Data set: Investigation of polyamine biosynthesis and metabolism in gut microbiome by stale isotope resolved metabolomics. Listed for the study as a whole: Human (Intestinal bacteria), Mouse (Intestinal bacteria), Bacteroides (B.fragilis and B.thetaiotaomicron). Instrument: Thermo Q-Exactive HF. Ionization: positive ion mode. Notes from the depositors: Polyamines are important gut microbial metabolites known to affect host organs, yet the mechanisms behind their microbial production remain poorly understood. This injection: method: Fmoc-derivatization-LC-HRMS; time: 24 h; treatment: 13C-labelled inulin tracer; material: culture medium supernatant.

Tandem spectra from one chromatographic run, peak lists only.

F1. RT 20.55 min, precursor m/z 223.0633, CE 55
mz=73.0472 int=18
mz=88.9204 int=15
mz=91.0576 int=100
mz=136.9038 int=16
mz=137.8404 int=19
mz=147.9978 int=18
mz=207.0309 int=23

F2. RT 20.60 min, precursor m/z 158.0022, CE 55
mz=50.0176 int=73
mz=60.0457 int=76
mz=68.0213 int=100
mz=73.0951 int=84

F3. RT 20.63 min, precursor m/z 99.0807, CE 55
mz=59.3151 int=76
mz=73.0500 int=94
mz=73.6673 int=90
mz=83.9833 int=100
mz=84.5839 int=99
mz=85.0933 int=87

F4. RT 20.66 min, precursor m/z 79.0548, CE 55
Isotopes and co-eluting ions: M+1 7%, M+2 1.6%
mz=50.0159 int=1
mz=51.0238 int=2
mz=53.0395 int=28
mz=54.0428 int=1
mz=55.0187 int=2
mz=61.0115 int=1
mz=63.9985 int=5
mz=77.0392 int=5
mz=79.0548 int=100

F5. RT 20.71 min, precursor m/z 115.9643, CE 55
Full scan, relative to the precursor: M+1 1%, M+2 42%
mz=55.0550 int=13
mz=57.9356 int=6
mz=59.0499 int=6
mz=62.9904 int=5
mz=73.9303 int=4
mz=74.9381 int=13
mz=75.0267 int=32
mz=75.9257 int=4
mz=78.9976 int=6
mz=81.0008 int=4
mz=92.9484 int=4
mz=93.0370 int=100
mz=94.0359 int=4
mz=97.0079 int=40

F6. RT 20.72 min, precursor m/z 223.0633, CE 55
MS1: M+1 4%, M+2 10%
mz=55.9352 int=4
mz=61.0112 int=4
mz=73.0474 int=34
mz=91.0579 int=44
mz=93.0704 int=3
mz=151.0235 int=3
mz=169.0348 int=9
mz=207.0318 int=3
mz=209.0112 int=100
mz=210.0118 int=16
mz=214.9851 int=13

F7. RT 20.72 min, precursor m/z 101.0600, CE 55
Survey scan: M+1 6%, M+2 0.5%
mz=51.8494 int=7
mz=59.0500 int=15
mz=60.4546 int=8
mz=68.6689 int=9
mz=73.0655 int=100
mz=82.8399 int=8

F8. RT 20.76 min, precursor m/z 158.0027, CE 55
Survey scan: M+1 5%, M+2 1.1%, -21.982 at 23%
mz=55.9352 int=69
mz=57.9357 int=3
mz=60.9873 int=3
mz=71.9299 int=7
mz=72.9378 int=32
mz=78.9976 int=34
mz=89.9403 int=6
mz=90.9481 int=13
mz=97.0079 int=100
mz=106.9921 int=20
mz=107.9505 int=7
mz=125.0025 int=40
mz=125.9608 int=5
mz=128.9507 int=15
mz=135.9453 int=5
mz=146.9609 int=8
mz=153.9559 int=4

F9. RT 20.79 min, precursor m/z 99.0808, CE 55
mz=66.2644 int=73
mz=71.1015 int=84
mz=71.9485 int=100

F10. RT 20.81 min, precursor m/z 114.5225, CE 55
mz=62.0040 int=92
mz=62.2308 int=88
mz=63.8610 int=75
mz=73.4926 int=76
mz=73.9221 int=84
mz=85.5484 int=100
mz=88.7140 int=84

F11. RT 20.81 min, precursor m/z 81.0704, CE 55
mz=52.0773 int=86
mz=54.0658 int=68
mz=54.9316 int=71
mz=55.9504 int=62
mz=56.0402 int=73
mz=56.0732 int=72
mz=62.9887 int=77
mz=70.9023 int=72
mz=74.0032 int=69
mz=76.9149 int=100
mz=79.0190 int=87

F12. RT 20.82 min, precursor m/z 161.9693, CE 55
mz=52.0814 int=87
mz=54.0287 int=76
mz=68.0794 int=100
mz=72.0461 int=89
mz=76.9726 int=76
mz=96.0408 int=77
mz=96.8604 int=91
mz=102.0142 int=79
mz=103.1096 int=79
mz=105.1312 int=98
mz=114.0150 int=83
mz=130.8804 int=80
mz=135.9768 int=83
mz=137.1682 int=89
mz=139.9328 int=85
mz=152.9095 int=98
mz=159.1632 int=81
mz=159.1762 int=91

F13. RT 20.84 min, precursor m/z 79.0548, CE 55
mz=51.7709 int=91
mz=56.6802 int=100
mz=58.9064 int=92

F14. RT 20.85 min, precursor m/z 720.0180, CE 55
mz=63.9033 int=73
mz=147.8680 int=94
mz=630.6581 int=99
mz=645.7675 int=100

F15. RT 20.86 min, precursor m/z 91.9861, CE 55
mz=54.5966 int=89
mz=74.0713 int=100
mz=82.4979 int=86

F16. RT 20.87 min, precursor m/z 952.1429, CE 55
mz=84.9572 int=75
mz=109.8416 int=80
mz=160.2038 int=83
mz=276.7286 int=80
mz=494.1431 int=85
mz=568.3479 int=100

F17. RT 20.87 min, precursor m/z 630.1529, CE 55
mz=149.0953 int=97
mz=248.8825 int=83
mz=449.7868 int=100
mz=608.4065 int=86

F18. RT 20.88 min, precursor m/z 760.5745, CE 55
mz=113.8436 int=90
mz=141.8229 int=88
mz=262.0508 int=99
mz=333.1489 int=100
mz=531.4985 int=93

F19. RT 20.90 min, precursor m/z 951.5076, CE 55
mz=77.9580 int=59
mz=109.9858 int=81
mz=192.9018 int=71
mz=379.2439 int=78
mz=489.7065 int=84
mz=498.8546 int=74
mz=667.6634 int=95
mz=681.8132 int=80
mz=753.7473 int=83
mz=876.4171 int=100

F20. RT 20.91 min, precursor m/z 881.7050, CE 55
mz=90.4915 int=86
mz=90.6080 int=94
mz=141.8645 int=91
mz=219.5363 int=98
mz=304.1143 int=100

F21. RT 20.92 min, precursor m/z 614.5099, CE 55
mz=337.9391 int=82
mz=338.4071 int=100
mz=350.0422 int=71
mz=572.7582 int=73

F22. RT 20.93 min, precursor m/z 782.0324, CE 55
mz=74.1059 int=80
mz=88.8972 int=86
mz=124.0101 int=85
mz=136.8672 int=82
mz=161.9204 int=91
mz=212.0341 int=100

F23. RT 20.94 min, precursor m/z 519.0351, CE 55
mz=64.8783 int=97
mz=79.2193 int=80
mz=86.7405 int=98
mz=97.1886 int=95
mz=120.8836 int=83
mz=192.7889 int=98
mz=219.5258 int=100

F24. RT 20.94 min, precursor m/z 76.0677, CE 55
mz=54.5181 int=89
mz=56.0605 int=88
mz=58.1290 int=86
mz=62.1044 int=100

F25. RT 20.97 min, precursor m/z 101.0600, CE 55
mz=52.2938 int=81
mz=54.7709 int=87
mz=60.8323 int=73
mz=70.7417 int=99
mz=74.8963 int=82
mz=78.5417 int=81
mz=82.9556 int=100
mz=87.7977 int=88

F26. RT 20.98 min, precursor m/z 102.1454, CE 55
mz=56.5950 int=93
mz=63.4186 int=96
mz=67.2411 int=100
mz=73.3608 int=87

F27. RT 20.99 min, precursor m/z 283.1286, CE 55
mz=66.2955 int=100
mz=67.0517 int=83
mz=74.7104 int=98
mz=77.8915 int=92
mz=87.7578 int=93

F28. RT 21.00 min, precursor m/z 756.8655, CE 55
mz=58.7018 int=73
mz=87.1382 int=83
mz=99.7228 int=100

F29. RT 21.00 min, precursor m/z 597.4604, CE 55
mz=52.0327 int=65
mz=52.9206 int=68
mz=62.0810 int=75
mz=144.8810 int=95
mz=177.8070 int=78
mz=186.0708 int=90
mz=194.0136 int=83
mz=245.7829 int=77
mz=270.2894 int=97
mz=365.7806 int=96
mz=419.5069 int=100

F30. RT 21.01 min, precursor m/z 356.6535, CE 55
mz=53.0384 int=100
mz=66.2640 int=81
mz=78.4743 int=87
mz=109.0107 int=92

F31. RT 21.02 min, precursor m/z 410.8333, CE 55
mz=50.9129 int=80
mz=53.7212 int=74
mz=81.7655 int=88
mz=84.2359 int=92
mz=85.1694 int=85
mz=114.1540 int=92
mz=114.2432 int=96
mz=209.0637 int=100
mz=210.3797 int=92

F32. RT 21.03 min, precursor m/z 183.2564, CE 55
mz=68.7183 int=76
mz=75.9208 int=100
mz=77.3253 int=74
mz=101.1249 int=99
mz=102.8407 int=87

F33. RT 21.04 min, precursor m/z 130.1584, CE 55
mz=50.2547 int=71
mz=60.4008 int=72
mz=83.6351 int=78
mz=89.8624 int=100
mz=103.1653 int=100

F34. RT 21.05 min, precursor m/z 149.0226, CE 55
mz=51.2332 int=77
mz=54.6210 int=85
mz=74.2802 int=100
mz=109.6853 int=84
mz=124.3894 int=93

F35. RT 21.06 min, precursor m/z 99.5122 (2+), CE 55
mz=58.1512 int=67
mz=63.7216 int=77
mz=68.7448 int=66
mz=78.7258 int=100
mz=79.3374 int=78
mz=83.7804 int=94
mz=107.3591 int=96

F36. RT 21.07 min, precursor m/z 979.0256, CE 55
mz=120.9630 int=75
mz=188.8178 int=82
mz=596.6325 int=97
mz=616.0457 int=91
mz=781.5333 int=100
mz=839.4659 int=86

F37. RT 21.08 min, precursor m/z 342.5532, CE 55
mz=78.0071 int=94
mz=133.9368 int=90
mz=166.9173 int=100
mz=265.2923 int=96

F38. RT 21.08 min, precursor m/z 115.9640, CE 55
mz=64.1391 int=89
mz=68.8026 int=86
mz=77.3178 int=100
mz=82.5740 int=88
mz=104.1904 int=89

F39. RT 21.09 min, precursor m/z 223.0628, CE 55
mz=52.1731 int=94
mz=59.5951 int=84
mz=60.3131 int=83
mz=107.2069 int=82
mz=149.3105 int=100
mz=208.4513 int=88

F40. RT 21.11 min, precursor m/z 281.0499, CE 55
mz=61.9301 int=79
mz=88.6820 int=81
mz=91.4487 int=78
mz=127.8259 int=100

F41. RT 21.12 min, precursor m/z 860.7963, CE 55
mz=85.9166 int=60
mz=117.9842 int=62
mz=172.8496 int=63
mz=206.0232 int=58
mz=279.8033 int=74
mz=829.7393 int=100

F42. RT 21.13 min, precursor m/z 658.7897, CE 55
mz=340.8577 int=92
mz=378.1691 int=83
mz=475.1025 int=80
mz=485.5680 int=79
mz=600.9474 int=76
mz=656.2344 int=100

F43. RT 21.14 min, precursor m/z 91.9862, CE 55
mz=53.3759 int=95
mz=58.9642 int=89
mz=70.1840 int=100

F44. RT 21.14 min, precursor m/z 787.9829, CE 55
mz=56.0398 int=77
mz=91.9862 int=98
mz=164.0738 int=88
mz=692.6436 int=100

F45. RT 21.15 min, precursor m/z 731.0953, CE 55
mz=57.9507 int=76
mz=74.0444 int=95
mz=407.2869 int=100
mz=614.0694 int=98

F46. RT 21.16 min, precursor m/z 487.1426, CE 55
mz=57.1202 int=75
mz=64.1169 int=74
mz=72.6092 int=74
mz=84.2018 int=72
mz=108.7128 int=81
mz=121.1890 int=76
mz=121.3906 int=71
mz=196.6367 int=98
mz=223.6986 int=100
mz=360.5923 int=73

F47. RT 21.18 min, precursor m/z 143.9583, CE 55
mz=61.3957 int=97
mz=80.9284 int=95
mz=81.4267 int=83
mz=94.3302 int=96
mz=99.9987 int=100

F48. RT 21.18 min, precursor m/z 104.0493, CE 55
mz=60.0104 int=100

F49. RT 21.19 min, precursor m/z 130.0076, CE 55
mz=82.0223 int=93
mz=101.1766 int=100

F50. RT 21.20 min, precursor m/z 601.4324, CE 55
mz=79.8789 int=89
mz=88.9793 int=77
mz=94.0908 int=78
mz=132.8770 int=98
mz=161.1837 int=100
mz=183.1673 int=98
mz=283.8576 int=86
mz=447.0331 int=91
mz=458.6983 int=95

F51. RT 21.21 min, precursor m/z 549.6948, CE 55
mz=67.3857 int=81
mz=70.8937 int=73
mz=78.7439 int=85
mz=87.6879 int=100
mz=90.1685 int=86
mz=143.7745 int=91
mz=300.7516 int=93

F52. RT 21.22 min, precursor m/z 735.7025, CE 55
mz=61.9292 int=77
mz=75.2470 int=79
mz=79.7666 int=71
mz=86.5376 int=100
mz=112.9841 int=83
mz=153.2755 int=76
mz=158.5586 int=87
mz=163.5130 int=82
mz=407.5982 int=96

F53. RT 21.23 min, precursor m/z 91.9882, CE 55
mz=51.0239 int=6
mz=53.0395 int=100
mz=55.0553 int=5
mz=56.9659 int=4
mz=59.9310 int=26
mz=61.0293 int=6
mz=63.0085 int=5
mz=65.0393 int=42
mz=77.0390 int=7
mz=81.0342 int=9
mz=89.0024 int=19

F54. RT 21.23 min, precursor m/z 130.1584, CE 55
mz=57.0542 int=74
mz=62.2382 int=67
mz=77.2674 int=75
mz=118.8760 int=100

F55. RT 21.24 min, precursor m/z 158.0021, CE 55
mz=59.1688 int=85
mz=94.1049 int=92
mz=123.4046 int=100
mz=137.6208 int=100

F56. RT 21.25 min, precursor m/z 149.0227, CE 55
mz=55.5878 int=100
mz=55.6656 int=91
mz=59.6478 int=99
mz=61.8659 int=89
mz=73.1206 int=98

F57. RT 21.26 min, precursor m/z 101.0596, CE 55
mz=56.6153 int=88
mz=77.7808 int=100

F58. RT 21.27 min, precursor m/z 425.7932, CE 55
mz=55.4763 int=69
mz=66.2976 int=69
mz=69.4362 int=78
mz=92.4963 int=100
mz=158.4603 int=86
mz=168.0830 int=75
mz=304.0930 int=95

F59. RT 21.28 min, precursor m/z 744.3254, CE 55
mz=76.7098 int=95
mz=88.6845 int=85
mz=158.1097 int=100
mz=175.9261 int=85
mz=306.6007 int=98
mz=609.6856 int=96

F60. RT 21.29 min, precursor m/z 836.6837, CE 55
mz=151.9710 int=95
mz=322.1815 int=95
mz=504.5158 int=99
mz=543.2393 int=100

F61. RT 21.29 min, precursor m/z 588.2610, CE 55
mz=163.9577 int=94
mz=172.9182 int=78
mz=276.8472 int=79
mz=278.0699 int=79
mz=349.9702 int=100
mz=481.3244 int=99

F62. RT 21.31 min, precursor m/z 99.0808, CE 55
mz=53.8819 int=72
mz=56.4389 int=94
mz=57.3401 int=100
mz=75.2248 int=100

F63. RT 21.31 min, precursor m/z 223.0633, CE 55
mz=71.8864 int=94
mz=140.8471 int=99
mz=151.1082 int=93
mz=200.8553 int=90
mz=205.2596 int=88
mz=220.2796 int=100

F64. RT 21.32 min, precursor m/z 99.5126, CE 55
mz=57.5405 int=89
mz=77.6764 int=100

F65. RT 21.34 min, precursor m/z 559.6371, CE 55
mz=79.1894 int=79
mz=91.3764 int=100
mz=96.8198 int=81
mz=118.6242 int=86
mz=142.3161 int=81
mz=150.8508 int=86
mz=289.2832 int=86
mz=419.7109 int=97

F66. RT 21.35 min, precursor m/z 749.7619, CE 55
mz=65.9579 int=74
mz=210.2440 int=87
mz=347.7322 int=89
mz=402.3862 int=100

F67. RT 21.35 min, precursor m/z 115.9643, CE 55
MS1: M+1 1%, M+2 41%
mz=55.0551 int=11
mz=57.9356 int=11
mz=59.0500 int=7
mz=59.9310 int=6
mz=60.9873 int=4
mz=62.9905 int=4
mz=73.9304 int=11
mz=74.9382 int=30
mz=75.0267 int=32
mz=75.9259 int=9
mz=78.9976 int=17
mz=92.9485 int=10
mz=93.0370 int=84
mz=97.0079 int=100
mz=115.9640 int=4

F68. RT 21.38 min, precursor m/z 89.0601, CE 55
mz=50.5943 int=99
mz=62.1693 int=100

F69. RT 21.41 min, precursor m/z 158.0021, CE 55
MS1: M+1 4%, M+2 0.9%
mz=55.9352 int=40
mz=60.9872 int=5
mz=71.9301 int=5
mz=72.9378 int=22
mz=78.9976 int=39
mz=89.9403 int=5
mz=90.9481 int=8
mz=97.0079 int=100
mz=106.9921 int=26
mz=107.9506 int=3
mz=125.0025 int=47
mz=128.9510 int=6
mz=135.9449 int=3
mz=146.9604 int=4

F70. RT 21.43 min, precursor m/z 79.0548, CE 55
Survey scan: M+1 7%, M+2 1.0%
mz=51.0238 int=3
mz=53.0394 int=30
mz=54.0428 int=1
mz=55.0187 int=2
mz=61.0114 int=1
mz=63.9985 int=5
mz=74.9382 int=1
mz=77.0392 int=5
mz=79.0548 int=100

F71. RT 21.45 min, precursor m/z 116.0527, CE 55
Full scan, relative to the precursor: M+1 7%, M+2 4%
mz=55.2415 int=90
mz=100.9039 int=100

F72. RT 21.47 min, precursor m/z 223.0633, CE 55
mz=55.9352 int=9
mz=73.0474 int=19
mz=79.0216 int=5
mz=91.0578 int=100
mz=93.0369 int=7
mz=93.0702 int=11
mz=102.9485 int=4
mz=114.0734 int=10
mz=132.9587 int=9
mz=155.9745 int=10
mz=169.0344 int=17
mz=171.0139 int=4
mz=177.9561 int=5
mz=178.9708 int=10
mz=190.9990 int=6
mz=207.0311 int=15
mz=209.0109 int=32
mz=214.9852 int=13

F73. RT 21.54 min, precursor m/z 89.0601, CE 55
mz=63.6337 int=84
mz=73.7090 int=100
mz=79.5993 int=88

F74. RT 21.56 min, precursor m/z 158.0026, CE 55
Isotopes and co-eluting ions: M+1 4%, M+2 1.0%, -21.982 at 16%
mz=55.9352 int=53
mz=71.9299 int=4
mz=72.9377 int=26
mz=78.9975 int=27
mz=89.9403 int=6
mz=90.9481 int=11
mz=97.0079 int=100
mz=106.9921 int=22
mz=107.9507 int=5
mz=125.0025 int=44
mz=125.9610 int=4
mz=128.9505 int=12
mz=135.9451 int=5
mz=146.9612 int=7
mz=153.9559 int=3
